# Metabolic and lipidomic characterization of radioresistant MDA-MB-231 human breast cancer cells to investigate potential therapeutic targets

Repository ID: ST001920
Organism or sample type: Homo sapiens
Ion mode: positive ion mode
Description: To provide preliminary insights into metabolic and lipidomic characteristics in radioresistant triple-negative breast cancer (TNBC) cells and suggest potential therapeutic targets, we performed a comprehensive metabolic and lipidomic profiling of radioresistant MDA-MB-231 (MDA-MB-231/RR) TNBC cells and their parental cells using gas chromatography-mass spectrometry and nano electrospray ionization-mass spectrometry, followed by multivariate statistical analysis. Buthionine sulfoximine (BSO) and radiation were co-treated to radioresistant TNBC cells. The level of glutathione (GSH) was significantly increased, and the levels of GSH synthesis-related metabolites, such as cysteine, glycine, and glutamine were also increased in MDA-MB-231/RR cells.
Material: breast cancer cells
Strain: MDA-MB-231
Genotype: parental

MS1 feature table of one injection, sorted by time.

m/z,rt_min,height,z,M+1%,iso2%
895.0,0.06,2.0e4,-,-,-
746.2,0.06,1.9e4,-,-,-
1035.6,0.06,2.6e4,-,-,-
986.5,0.06,2.1e4,-,-,-
812.6,0.06,2.0e4,-,-,-
522.2,0.06,1.9e4,-,-,-
504.6,0.06,1.8e4,-,-,-
782.1,0.06,1.7e4,-,-,-
1071.4,0.06,1.7e4,-,-,-
1014.3,0.06,3.5e4,-,-,-
817.3,0.06,2.9e4,-,-,-
600.6,0.06,2.1e4,-,-,-
1059.7,0.06,1.7e4,-,-,-
810.7,0.07,2.2e4,1,72,-
813.4,0.07,1.9e4,-,-,-
986.7,0.07,1.9e4,-,-,-
772.6,0.07,1.9e4,-,-,-
824.5,0.07,1.9e4,-,-,-
808.5,0.07,2.9e4,-,-,-
578.1,0.07,2.6e4,-,-,-
685.2,0.07,1.6e4,-,-,-
1033.2,0.07,3.1e4,-,-,-
1039.4,0.07,2.6e4,1,63,-
835.3,0.07,2.6e4,1,68,-
508.6,0.07,2.5e4,-,-,-
840.8,0.07,2.5e4,-,-,-
1039.3,0.07,2.4e4,1,71,-
810.2,0.07,2.2e4,-,-,-
812.8,0.07,2.1e4,-,-,-
811.6,0.07,2.0e4,-,-,-
1043.1,0.07,1.8e4,1,96,-
730.6,0.07,1.8e4,-,-,-
1072.0,0.07,1.8e4,-,-,-
615.0,0.07,1.7e4,-,-,-
577.0,0.07,2.3e4,-,-,-
1056.0,0.07,2.2e4,-,-,-
593.4,0.07,2.0e4,-,-,-
747.6,0.07,1.9e4,-,-,-
1041.8,0.07,1.9e4,1,92,-
794.7,0.07,2.6e4,-,-,-
790.3,0.07,2.6e4,-,-,-
718.5,0.07,2.5e4,-,-,-
593.0,0.07,2.3e4,-,-,-
943.9,0.07,2.1e4,-,-,-
748.5,0.07,2.0e4,-,-,-
825.4,0.07,1.9e4,-,-,-
1084.6,0.07,1.8e4,-,-,-
1037.8,0.07,1.6e4,1,103,-
759.7,0.08,3.2e4,-,-,-
768.6,0.08,2.8e4,1,58,-
794.4,0.08,2.4e4,-,-,-
1007.2,0.08,2.3e4,-,-,-
824.0,0.08,2.2e4,1,68,-
815.7,0.08,2.1e4,-,-,-
840.3,0.08,1.8e4,1,73,-
1054.3,0.08,1.7e4,-,-,-
1035.3,0.08,3.2e4,1,96,-
798.7,0.08,2.5e4,1,81,-
609.1,0.08,2.5e4,-,-,-
774.6,0.08,2.5e4,-,-,-
1034.2,0.08,2.2e4,-,-,-
833.8,0.08,2.2e4,-,-,-
626.8,0.08,2.1e4,-,-,-
1071.1,0.08,2.0e4,-,-,-
1032.3,0.08,2.0e4,-,-,-
776.3,0.08,1.9e4,1,78,-
1073.0,0.08,1.9e4,-,-,-
671.7,0.08,1.8e4,-,-,-
634.2,0.08,1.8e4,-,-,-
704.8,0.08,1.8e4,-,-,-
843.1,0.08,1.7e4,1,70,-
735.5,0.08,1.7e4,-,-,-
532.2,0.08,3.4e4,-,-,-
985.9,0.08,3.0e4,-,-,-
1036.7,0.08,3.0e4,-,-,-
985.5,0.08,2.8e4,-,-,-
806.4,0.08,2.6e4,1,59,-
1054.6,0.08,2.6e4,1,54,-
706.3,0.08,2.4e4,1,70,-
1035.8,0.08,2.3e4,-,-,-
1034.0,0.08,2.3e4,-,-,-
1033.6,0.08,2.1e4,-,-,-
809.1,0.08,2.1e4,-,-,-
744.6,0.08,2.0e4,-,-,-
580.1,0.08,2.0e4,-,-,-
676.2,0.08,1.9e4,-,-,-
745.9,0.08,1.9e4,-,-,-
522.8,0.08,1.9e4,-,-,-
1020.9,0.08,1.8e4,-,-,-
998.3,0.08,1.8e4,-,-,-
1015.3,0.08,1.7e4,-,-,-
983.7,0.08,1.7e4,-,-,-
1042.6,0.08,1.7e4,-,-,-
1088.7,0.08,1.6e4,1,76,-
671.4,0.08,1.6e4,-,-,-
759.0,0.08,2.7e4,-,-,-
706.5,0.08,2.4e4,1,70,-
522.9,0.08,1.9e4,-,-,-
686.9,0.08,1.8e4,-,-,-
687.0,0.08,1.7e4,-,-,-
746.5,0.08,3.4e4,1,47,-
1008.6,0.08,2.0e4,-,-,-
1155.7,0.08,1.6e4,-,-,-
719.5,0.09,1.9e4,-,-,-
798.5,0.09,2.1e4,-,-,-
584.7,0.09,2.0e4,-,-,-
690.4,0.09,1.8e4,-,-,-
611.8,0.09,1.7e4,-,-,-
822.2,0.09,1.6e4,-,-,-
594.6,0.10,3.1e4,-,-,-
593.8,0.10,1.6e4,-,-,-
748.6,0.10,2.0e4,-,-,-
733.2,0.10,1.8e4,-,-,-
782.6,0.10,3.2e4,-,-,-
594.2,0.10,3.0e4,-,-,-
1170.3,0.10,2.0e4,-,-,-
835.3,0.10,1.7e4,-,-,-
578.2,0.10,2.6e4,-,-,-
537.2,0.10,1.9e4,-,-,-
565.2,0.10,1.8e4,-,-,-
684.1,0.11,1.9e4,-,-,-
783.0,0.11,1.8e4,-,-,-
734.6,0.11,3.5e4,-,-,-
820.4,0.11,3.2e4,-,-,-
758.0,0.11,2.4e4,-,-,-
772.6,0.11,2.1e4,-,-,-
1056.0,0.11,1.8e4,-,-,-
598.6,0.11,2.1e4,-,-,-
770.5,0.11,1.6e4,1,64,-
533.4,0.11,1.6e4,-,-,-
703.5,0.11,2.3e4,-,-,-
616.9,0.11,2.1e4,-,-,-
1059.3,0.11,1.9e4,-,-,-
645.1,0.11,1.8e4,-,-,-
1006.9,0.11,1.7e4,-,-,-
757.7,0.11,1.7e4,-,-,-
808.6,0.11,3.2e4,1,66,-
592.7,0.11,2.3e4,-,-,-
596.2,0.11,2.3e4,-,-,-
816.3,0.11,2.1e4,-,-,-
625.4,0.11,1.8e4,-,-,-
627.0,0.11,1.8e4,-,-,-
824.5,0.11,1.8e4,-,-,-
762.4,0.12,3.1e4,1,50,-
1168.3,0.12,2.8e4,-,-,-
944.1,0.12,2.3e4,1,52,-
564.5,0.12,2.2e4,-,-,-
791.1,0.12,2.1e4,-,-,-
833.7,0.12,1.8e4,1,82,-
811.3,0.12,1.7e4,-,-,-
792.5,0.12,1.7e4,-,-,-
595.4,0.12,2.4e4,-,-,-
814.9,0.12,2.1e4,-,-,-
984.9,0.12,2.1e4,-,-,-
813.7,0.12,1.8e4,-,-,-
1009.3,0.12,3.6e4,-,-,-
784.0,0.12,2.0e4,-,-,-
824.7,0.12,1.8e4,-,-,-
744.3,0.12,1.8e4,-,-,-
1051.5,0.12,2.5e4,-,-,-
768.3,0.12,2.2e4,-,-,-
686.2,0.12,2.0e4,-,-,-
756.6,0.12,1.9e4,-,-,-
1033.0,0.12,1.7e4,-,-,-
775.7,0.12,1.7e4,-,-,-
703.4,0.13,2.4e4,-,-,-
798.5,0.13,2.3e4,-,-,-
592.4,0.13,2.0e4,-,-,-
718.5,0.13,2.5e4,-,-,-
585.4,0.13,2.0e4,-,-,-
1033.6,0.13,1.6e4,-,-,-
1054.3,0.13,2.0e4,-,-,-
1169.7,0.13,1.9e4,-,-,-
1014.8,0.13,2.0e4,-,-,-
671.5,0.13,1.7e4,-,-,-
817.3,0.13,2.8e4,-,-,-
576.6,0.13,2.5e4,-,-,-
1035.8,0.13,2.2e4,-,-,-
986.4,0.13,2.1e4,-,-,-
1044.0,0.13,1.7e4,-,-,-
814.4,0.14,2.2e4,-,-,-
593.6,0.14,1.8e4,-,-,-
671.2,0.14,1.8e4,-,-,-
594.1,0.14,2.5e4,-,-,-
706.5,0.14,2.5e4,-,-,-
833.0,0.14,2.3e4,-,-,-
704.5,0.14,2.2e4,1,58,-
822.8,0.14,2.0e4,-,-,-
815.6,0.14,1.8e4,-,-,-
733.8,0.14,3.2e4,-,-,-
895.1,0.14,2.5e4,-,-,-
821.1,0.14,2.2e4,-,-,-
625.0,0.14,1.9e4,-,-,-
770.8,0.14,1.9e4,1,68,-
677.1,0.14,1.7e4,-,-,-
641.0,0.14,1.6e4,-,-,-
585.1,0.14,3.0e4,-,-,-
578.2,0.14,2.9e4,-,-,-
759.9,0.14,2.7e4,-,-,-
1034.9,0.14,2.5e4,-,-,-
